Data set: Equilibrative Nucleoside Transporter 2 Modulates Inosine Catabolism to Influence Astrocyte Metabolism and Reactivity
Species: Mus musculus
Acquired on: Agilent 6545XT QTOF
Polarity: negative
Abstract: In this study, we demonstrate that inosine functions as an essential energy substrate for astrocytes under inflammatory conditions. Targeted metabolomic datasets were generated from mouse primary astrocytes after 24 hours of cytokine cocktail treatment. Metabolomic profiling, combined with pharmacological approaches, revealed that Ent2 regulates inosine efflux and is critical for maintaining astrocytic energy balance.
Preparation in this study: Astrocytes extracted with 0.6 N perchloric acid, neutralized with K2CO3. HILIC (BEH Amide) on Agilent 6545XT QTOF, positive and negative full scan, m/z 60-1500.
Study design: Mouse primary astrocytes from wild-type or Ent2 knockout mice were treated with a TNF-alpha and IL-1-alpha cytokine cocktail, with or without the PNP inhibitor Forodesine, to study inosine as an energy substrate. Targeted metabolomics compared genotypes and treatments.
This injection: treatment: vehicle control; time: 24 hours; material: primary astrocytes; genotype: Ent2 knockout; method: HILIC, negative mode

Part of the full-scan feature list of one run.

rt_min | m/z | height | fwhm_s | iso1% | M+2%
6.18 | 520.9 | 4.0e2 | 2 | - | -
6.22 | 403.6 | 9.9e2 | 4 | - | -
6.22 | 742.1 | 4.3e2 | 2 | - | -
6.23 | 611.1 | 5.1e4 | 4 | 14 | 6
6.23 | 306.1 | 1.2e3 | 4 | - | -
6.23 | 633.1 | 9.4e2 | 5 | - | -
6.23 | 667.1 | 6.5e2 | 3 | - | -
6.23 | 128.0 | 5.0e2 | 5 | - | -
6.24 | 305.1 | 3.0e3 | 4 | - | -
6.24 | 272.1 | 1.4e3 | 4 | - | -
6.24 | 649.1 | 1.1e3 | 5 | - | -
6.24 | 305.6 | 7.4e2 | 4 | - | -
6.24 | 304.1 | 6.1e2 | 4 | - | -
6.29 | 230.5 | 5.6e2 | 2 | - | -
6.31 | 77.0 | 1.1e3 | 330 | - | -
6.34 | 85.0 | 1.6e3 | 11 | - | -
6.37 | 482.0 | 1.0e3 | 4 | - | -
6.37 | 79.0 | 6.2e3 | 5 | - | -
6.37 | 145.1 | 1.8e3 | 8 | - | -
6.40 | 535.1 | 7.4e2 | 4 | - | -
6.46 | 255.2 | 5.9e2 | 169 | - | -
6.49 | 79.0 | 5.5e3 | 5 | - | -
6.49 | 522.0 | 2.3e3 | 4 | - | -
6.49 | 295.0 | 7.4e2 | 8 | - | -
6.51 | 85.0 | 1.7e3 | 9 | - | -
6.52 | 435.1 | 4.5e2 | 12 | - | -
6.57 | 79.0 | 4.5e3 | 8 | - | -
6.62 | 283.3 | 4.3e2 | 26 | - | -
6.71 | 79.0 | 3.5e3 | 4 | - | -
6.72 | 85.0 | 8.2e2 | 3 | - | -
6.76 | 79.0 | 3.4e3 | 3 | - | -
6.77 | 85.0 | 6.9e2 | 3 | - | -
6.81 | 85.0 | 8.0e2 | 4 | - | -
6.89 | 197.0 | 1.1e3 | 23 | - | -
6.90 | 116.9 | 8.6e2 | 80 | - | -
6.96 | 79.0 | 2.5e3 | 6 | - | -
7.02 | 85.0 | 6.6e2 | 2 | - | -
7.03 | 194.9 | 1.7e3 | 79 | - | -
7.06 | 85.0 | 7.9e2 | 4 | - | -
7.07 | 79.0 | 2.3e3 | 4 | - | -
7.10 | 165.0 | 6.8e2 | 204 | - | -
7.12 | 197.0 | 1.0e3 | 16 | - | -
7.13 | 79.0 | 2.3e3 | 2 | - | -
7.21 | 79.0 | 2.1e3 | 4 | - | -
7.27 | 176.9 | 9.1e2 | 79 | - | -
7.33 | 85.0 | 7.0e2 | 7 | - | -
7.36 | 79.0 | 1.9e3 | 7 | - | -
7.42 | 79.0 | 1.6e3 | 3 | - | -
7.48 | 272.9 | 4.3e2 | 30 | - | -
7.51 | 85.0 | 6.2e2 | 7 | - | -
7.52 | 435.1 | 5.5e2 | 17 | - | -
7.53 | 234.0 | 6.5e2 | 75 | - | -
7.68 | 62.0 | 5.5e2 | 26 | - | -
7.70 | 85.0 | 5.7e2 | 8 | - | -
7.71 | 79.0 | 1.3e3 | 2 | - | -
7.72 | 234.0 | 5.6e2 | 9 | - | -
7.76 | 295.0 | 4.1e2 | 59 | - | -
7.77 | 259.6 | 4.5e2 | 8 | - | -
7.80 | 79.0 | 1.4e3 | 6 | - | -
7.81 | 85.0 | 5.0e2 | 2 | - | -
7.83 | 197.0 | 1.4e3 | 47 | - | -
7.86 | 85.0 | 6.9e2 | 8 | - | -
8.02 | 85.0 | 6.4e2 | 14 | - | -
8.04 | 79.0 | 1.3e3 | 4 | - | -
8.06 | 79.0 | 1.1e3 | 3 | - | -
8.10 | 234.0 | 7.1e2 | 16 | - | -
8.11 | 79.0 | 1.3e3 | 4 | - | -
8.15 | 121.0 | 2.2e3 | 175 | - | -
8.17 | 194.9 | 1.8e3 | 232 | - | -
8.20 | 197.0 | 1.2e3 | 20 | - | -
8.25 | 79.0 | 1.3e3 | 5 | - | -
8.25 | 234.0 | 6.1e2 | 2 | - | -
8.28 | 79.0 | 1.3e3 | 3 | - | -
8.33 | 85.0 | 6.3e2 | 25 | - | -
8.35 | 234.0 | 6.4e2 | 12 | - | -
8.36 | 79.0 | 1.3e3 | 4 | - | -
8.36 | 80.9 | 4.1e2 | 16 | - | -
8.37 | 120.0 | 4.3e2 | 5 | - | -
8.43 | 265.1 | 4.6e2 | 48 | - | -
8.45 | 79.0 | 1.3e3 | 12 | - | -
8.45 | 252.0 | 4.0e2 | 31 | - | -
8.49 | 197.0 | 1.2e3 | 12 | - | -
8.50 | 259.6 | 5.9e2 | 38 | - | -
8.58 | 255.2 | 3.9e2 | 12 | - | -
8.60 | 234.0 | 6.7e2 | 8 | - | -
8.64 | 154.9 | 4.8e3 | 240 | - | -
8.66 | 136.9 | 1.6e3 | 242 | - | -
8.66 | 683.3 | 1.0e3 | 18 | 37 | -
8.68 | 234.0 | 6.4e2 | 5 | - | -
8.69 | 173.0 | 6.6e3 | 242 | - | -
8.70 | 197.0 | 1.4e3 | 11 | - | -
8.75 | 234.0 | 4.7e2 | 2 | - | -
8.75 | 79.0 | 1.0e3 | 9 | - | -
8.77 | 197.0 | 1.3e3 | 6 | - | -
8.80 | 119.0 | 2.8e3 | 386 | - | -
8.82 | 234.0 | 5.7e2 | 8 | - | -
8.84 | 197.0 | 1.2e3 | 2 | - | -
8.89 | 79.0 | 1.0e3 | 5 | - | -
8.90 | 197.0 | 1.2e3 | 3 | - | -
8.92 | 197.0 | 1.3e3 | 4 | - | -
8.93 | 234.0 | 6.3e2 | 7 | - | -
9.00 | 175.0 | 5.6e2 | 234 | - | -
9.01 | 79.0 | 9.9e2 | 4 | - | -
9.07 | 120.0 | 4.3e2 | 6 | - | -
9.09 | 197.0 | 1.4e3 | 27 | - | -
9.09 | 79.0 | 9.5e2 | 4 | - | -
9.09 | 97.0 | 4.8e2 | 91 | - | -
9.10 | 176.9 | 9.6e2 | 224 | - | -
9.18 | 79.0 | 9.8e2 | 3 | - | -
9.18 | 174.0 | 6.8e2 | 119 | - | -
9.24 | 79.0 | 1.1e3 | 3 | - | -
9.26 | 234.0 | 7.1e2 | 25 | - | -
9.34 | 79.0 | 1.0e3 | 6 | - | -
9.35 | 272.9 | 5.5e2 | 234 | - | -
9.42 | 79.0 | 8.5e2 | 3 | - | -
9.43 | 234.0 | 6.4e2 | 5 | - | -
9.45 | 197.0 | 1.2e3 | 2 | - | -
9.48 | 79.0 | 1.1e3 | 3 | - | -
9.51 | 197.0 | 1.2e3 | 3 | - | -
9.53 | 79.0 | 9.8e2 | 4 | - | -
9.53 | 303.5 | 4.2e2 | 20 | - | -
9.54 | 232.9 | 1.6e3 | 233 | - | -
9.54 | 234.0 | 7.0e2 | 5 | - | -
9.62 | 208.0 | 3.9e2 | 30 | - | -
9.65 | 79.0 | 9.4e2 | 8 | - | -
9.66 | 234.0 | 6.9e2 | 5 | - | -
9.67 | 197.0 | 1.3e3 | 13 | - | -
9.73 | 79.0 | 1.0e3 | 9 | - | -
9.79 | 234.0 | 6.2e2 | 6 | - | -
9.83 | 197.0 | 1.1e3 | 5 | - | -
9.84 | 463.0 | 3.9e2 | 14 | - | -
9.84 | 120.0 | 3.9e2 | 6 | - | -
9.85 | 234.0 | 7.1e2 | 4 | - | -
9.87 | 197.0 | 1.4e3 | 8 | - | -
9.87 | 79.0 | 7.7e2 | 8 | - | -
9.89 | 77.0 | 1.0e4 | 338 | - | -
9.92 | 79.0 | 7.9e2 | 4 | - | -
9.92 | 234.0 | 6.1e2 | 2 | - | -
9.92 | 120.0 | 4.0e2 | 2 | - | -
9.94 | 234.0 | 5.5e2 | 2 | - | -
9.97 | 121.0 | 2.0e3 | 56 | - | -
9.97 | 120.0 | 4.3e2 | 7 | - | -
9.99 | 197.0 | 1.1e3 | 2 | - | -
10.00 | 79.0 | 9.2e2 | 2 | - | -
10.04 | 79.0 | 8.5e2 | 3 | - | -
10.06 | 197.0 | 1.2e3 | 6 | - | -
10.10 | 121.0 | 1.9e3 | 31 | - | -
10.11 | 120.0 | 4.0e2 | 4 | - | -
10.17 | 255.2 | 3.9e2 | 52 | - | -
10.19 | 120.0 | 4.5e2 | 4 | - | -
10.22 | 234.0 | 6.4e2 | 16 | - | -
10.23 | 79.0 | 8.3e2 | 7 | - | -
10.26 | 120.0 | 4.1e2 | 3 | - | -
10.29 | 179.0 | 3.9e2 | 53 | - | -
10.31 | 234.0 | 6.3e2 | 3 | - | -
10.34 | 120.0 | 4.2e2 | 7 | - | -
10.34 | 234.0 | 6.7e2 | 6 | - | -
10.36 | 79.0 | 7.6e2 | 6 | - | -
10.38 | 197.0 | 1.2e3 | 8 | - | -
10.39 | 120.0 | 4.2e2 | 5 | - | -
10.40 | 83.0 | 4.3e2 | 14 | - | -
10.43 | 79.0 | 8.1e2 | 4 | - | -
10.44 | 234.0 | 6.3e2 | 6 | - | -
10.48 | 79.0 | 7.8e2 | 4 | - | -
10.50 | 85.0 | 4.2e2 | 25 | - | -
10.53 | 234.0 | 6.5e2 | 4 | - | -
10.53 | 463.1 | 4.3e2 | 48 | - | -
10.54 | 197.0 | 1.3e3 | 12 | - | -
10.59 | 120.0 | 4.9e2 | 5 | - | -
10.62 | 79.0 | 8.1e2 | 7 | - | -
10.65 | 292.9 | 6.9e2 | 151 | - | -
10.65 | 79.0 | 6.7e2 | 10 | - | -
10.66 | 234.0 | 6.6e2 | 4 | - | -
10.66 | 489.4 | 4.8e2 | 5 | - | -
10.70 | 234.0 | 6.2e2 | 5 | - | -
10.73 | 95.0 | 2.3e3 | 334 | - | -
10.78 | 120.0 | 6.3e2 | 7 | - | -
10.78 | 234.0 | 6.6e2 | 4 | - | -
10.78 | 79.0 | 5.3e2 | 5 | - | -
10.80 | 197.0 | 1.2e3 | 10 | - | -
10.80 | 79.0 | 7.7e2 | 14 | - | -
10.84 | 80.9 | 4.1e2 | 4 | - | -
10.85 | 121.0 | 2.1e3 | 81 | - | -
10.87 | 120.0 | 5.4e2 | 11 | - | -
10.90 | 155.9 | 6.1e2 | 209 | - | -
10.92 | 79.0 | 7.0e2 | 3 | - | -
10.95 | 234.0 | 7.8e2 | 10 | - | -
10.97 | 79.0 | 6.3e2 | 7 | - | -
11.00 | 79.0 | 6.9e2 | 8 | - | -
11.04 | 197.0 | 1.2e3 | 14 | - | -
11.05 | 199.0 | 6.0e2 | 184 | - | -
11.06 | 120.0 | 4.4e2 | 4 | - | -
11.09 | 79.0 | 6.0e2 | 8 | - | -
11.11 | 78.0 | 7.6e2 | 207 | - | -
11.11 | 156.9 | 5.2e2 | 182 | - | -
11.12 | 234.0 | 7.4e2 | 7 | - | -
11.15 | 258.9 | 7.2e2 | 176 | - | -
11.16 | 79.0 | 7.7e2 | 8 | - | -
11.18 | 197.0 | 1.1e3 | 3 | - | -
11.20 | 120.0 | 5.5e2 | 8 | - | -
11.21 | 463.0 | 5.4e2 | 4 | - | -
11.24 | 463.0 | 5.4e2 | 7 | - | -
11.26 | 234.0 | 7.2e2 | 5 | - | -
11.26 | 120.0 | 4.8e2 | 4 | - | -
11.27 | 426.1 | 6.8e2 | 48 | - | -
11.29 | 79.0 | 7.3e2 | 6 | - | -
11.30 | 197.0 | 1.2e3 | 22 | - | -
11.34 | 257.0 | 4.9e2 | 208 | - | -
11.35 | 396.9 | 4.8e2 | 31 | - | -
11.37 | 336.9 | 1.5e3 | 28 | 27 | -
11.37 | 303.5 | 6.7e2 | 40 | - | -
11.38 | 259.6 | 1.3e3 | 43 | - | -
11.38 | 120.0 | 7.8e2 | 15 | - | -
11.38 | 79.0 | 7.0e2 | 11 | - | -
11.38 | 436.1 | 8.4e2 | 67 | - | -
11.38 | 344.0 | 5.6e2 | 102 | - | -
11.38 | 360.9 | 4.3e2 | 16 | - | -
11.41 | 281.5 | 4.2e2 | 18 | - | -
11.42 | 416.1 | 4.6e2 | 69 | - | -
11.42 | 301.0 | 4.6e2 | 42 | - | -
11.43 | 335.9 | 4.2e2 | 18 | - | -
11.44 | 435.1 | 3.5e3 | 135 | - | -
11.45 | 434.1 | 4.1e2 | 18 | - | -
11.45 | 237.6 | 3.8e2 | 10 | - | -
11.46 | 234.0 | 9.8e2 | 7 | - | -
11.46 | 483.4 | 8.8e2 | 70 | - | -
11.47 | 79.0 | 5.9e2 | 6 | - | -
11.47 | 265.1 | 5.5e2 | 94 | - | -
11.47 | 163.1 | 4.1e2 | 30 | - | -
11.47 | 508.1 | 3.9e2 | 75 | - | -
11.48 | 489.7 | 5.3e2 | 62 | - | -
11.48 | 463.0 | 6.5e2 | 8 | - | -
11.48 | 78.9 | 6.0e2 | 13 | - | -
11.49 | 469.4 | 4.2e2 | 32 | - | -
11.49 | 233.0 | 3.9e2 | 27 | - | -
11.50 | 234.0 | 8.6e2 | 3 | - | -
11.50 | 189.0 | 6.6e2 | 87 | - | -
11.51 | 251.0 | 4.2e2 | 35 | - | -
11.52 | 347.1 | 4.5e2 | 68 | - | -
11.53 | 483.7 | 1.1e3 | 73 | - | -
11.53 | 164.0 | 2.0e3 | 53 | - | -
11.53 | 463.1 | 7.5e2 | 10 | - | -
11.54 | 208.0 | 5.8e2 | 60 | - | -
11.56 | 426.6 | 4.0e2 | 21 | - | -
11.56 | 466.9 | 4.0e2 | 31 | - | -
11.57 | 417.1 | 8.1e2 | 139 | - | -
11.58 | 120.0 | 5.8e2 | 3 | - | -
11.58 | 617.1 | 4.3e2 | 55 | - | -
11.59 | 260.1 | 4.6e2 | 45 | - | -
11.60 | 608.1 | 4.5e2 | 66 | - | -
11.60 | 490.1 | 4.1e2 | 6 | - | -
11.62 | 197.0 | 8.4e2 | 36 | - | -
11.63 | 78.9 | 4.6e2 | 26 | - | -
11.63 | 467.1 | 3.9e2 | 21 | - | -
11.64 | 469.1 | 6.4e2 | 68 | - | -
11.66 | 252.0 | 1.0e3 | 83 | - | -
11.66 | 489.4 | 6.1e2 | 19 | - | -
11.68 | 516.6 | 5.4e2 | 105 | - | -
11.68 | 468.7 | 4.4e2 | 63 | - | -
11.68 | 517.1 | 4.1e2 | 73 | - | -
11.72 | 489.1 | 5.2e2 | 40 | - | -
11.75 | 484.4 | 4.3e2 | 21 | - | -
11.79 | 463.4 | 4.3e2 | 57 | - | -
11.80 | 469.4 | 4.0e2 | 15 | - | -
11.82 | 484.1 | 7.0e2 | 82 | - | -
11.82 | 477.4 | 4.5e2 | 52 | - | -
11.83 | 467.0 | 3.9e2 | 5 | - | -
11.83 | 467.0 | 3.9e2 | 11 | - | -
11.87 | 463.1 | 6.1e2 | 6 | - | -
11.87 | 478.4 | 4.0e2 | 48 | - | -
11.92 | 146.0 | 1.4e4 | 348 | - | -
11.92 | 477.7 | 1.0e3 | 95 | - | -
11.95 | 463.0 | 6.5e2 | 9 | - | -
11.95 | 489.1 | 3.9e2 | 3 | - | -
11.96 | 478.4 | 4.4e2 | 30 | - | -
11.97 | 478.1 | 7.8e2 | 81 | - | -
12.12 | 120.0 | 4.4e2 | 20 | - | -
12.17 | 463.1 | 4.8e2 | 7 | - | -
12.20 | 463.0 | 4.3e2 | 3 | - | -
12.22 | 85.0 | 5.6e2 | 53 | - | -
12.23 | 147.0 | 1.2e3 | 178 | - | -
12.23 | 83.0 | 1.2e3 | 57 | - | -
12.27 | 98.9 | 1.9e4 | 61 | - | -
12.27 | 100.9 | 5.4e3 | 61 | - | -
12.34 | 463.1 | 5.0e2 | 7 | - | -
12.37 | 463.1 | 4.5e2 | 12 | - | -
12.52 | 477.4 | 3.9e2 | 7 | - | -
12.54 | 136.9 | 3.9e2 | 8 | - | -
12.57 | 66.0 | 1.1e3 | 100 | - | -
12.62 | 73.0 | 4.2e2 | 14 | - | -
12.75 | 190.0 | 6.3e3 | 145 | - | -
12.80 | 85.0 | 4.3e2 | 10 | - | -
13.01 | 234.0 | 1.9e3 | 114 | - | -
13.46 | 131.0 | 4.7e2 | 21 | - | -
13.76 | 121.0 | 4.9e2 | 9 | - | -
14.02 | 73.0 | 5.5e2 | 102 | - | -
14.56 | 157.0 | 4.3e2 | 68 | - | -
15.13 | 69.0 | 4.1e2 | 15 | - | -
15.26 | 197.0 | 3.9e2 | 42 | - | -
